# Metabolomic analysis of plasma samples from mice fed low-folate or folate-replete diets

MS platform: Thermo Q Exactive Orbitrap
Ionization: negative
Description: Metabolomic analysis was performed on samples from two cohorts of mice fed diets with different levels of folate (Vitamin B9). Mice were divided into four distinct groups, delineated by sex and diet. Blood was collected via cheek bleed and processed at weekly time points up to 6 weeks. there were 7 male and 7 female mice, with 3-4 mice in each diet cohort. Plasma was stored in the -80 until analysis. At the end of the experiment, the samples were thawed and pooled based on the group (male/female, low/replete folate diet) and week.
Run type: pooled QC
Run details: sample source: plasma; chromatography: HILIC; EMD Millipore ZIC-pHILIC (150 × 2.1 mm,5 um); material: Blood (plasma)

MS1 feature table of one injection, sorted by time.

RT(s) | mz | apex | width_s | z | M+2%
387 | 473.119 | 3.2e4 | 14 | - | -
387 | 375.120 | 2.8e4 | 15 | - | -
387 | 186.056 | 2.7e4 | 12 | - | -
387 | 360.124 | 2.5e4 | 35 | - | -
387 | 203.160 | 2.4e4 | 9 | - | -
387 | 241.072 | 2.3e4 | 45 | - | -
388 | 392.127 | 1.2e5 | 21 | 1 | -
389 | 408.091 | 8.7e4 | 19 | 1 | -
389 | 201.114 | 8.6e4 | 23 | - | -
389 | 310.097 | 3.5e4 | 14 | - | -
389 | 329.023 | 2.6e4 | 18 | - | -
389 | 324.073 | 2.3e4 | 18 | - | -
390 | 414.109 | 6.9e4 | 21 | - | -
390 | 331.030 | 6.8e4 | 26 | - | -
390 | 253.051 | 3.9e4 | 13 | - | -
390 | 506.976 | 3.1e4 | 18 | - | -
390 | 154.051 | 2.4e4 | 46 | - | -
390 | 194.051 | 2.3e4 | 14 | - | -
391 | 265.058 | 1.8e5 | 21 | 1 | -
391 | 347.003 | 2.7e4 | 24 | - | -
391 | 166.047 | 2.5e4 | 23 | - | -
393 | 182.013 | 4.3e4 | 12 | - | -
393 | 243.018 | 4.0e4 | 17 | - | -
393 | 475.843 | 2.9e4 | 18 | - | -
393 | 296.764 | 2.8e4 | 92 | - | -
393 | 311.902 | 2.5e4 | 20 | - | -
393 | 184.098 | 2.3e4 | 20 | - | -
394 | 166.062 | 3.1e4 | 23 | - | -
394 | 361.039 | 2.7e4 | 10 | - | -
395 | 229.156 | 3.2e4 | 20 | - | -
395 | 188.093 | 2.5e4 | 11 | - | -
396 | 348.088 | 1.4e5 | 21 | 1 | -
396 | 411.091 | 9.4e4 | 43 | - | -
396 | 467.142 | 6.1e4 | 45 | - | -
396 | 412.075 | 2.7e4 | 44 | - | -
396 | 371.022 | 2.4e4 | 19 | - | -
396 | 489.068 | 2.3e4 | 14 | - | -
396 | 155.002 | 2.3e4 | 16 | - | -
397 | 495.120 | 1.5e5 | 21 | 1 | -
397 | 294.889 | 2.9e4 | 29 | - | -
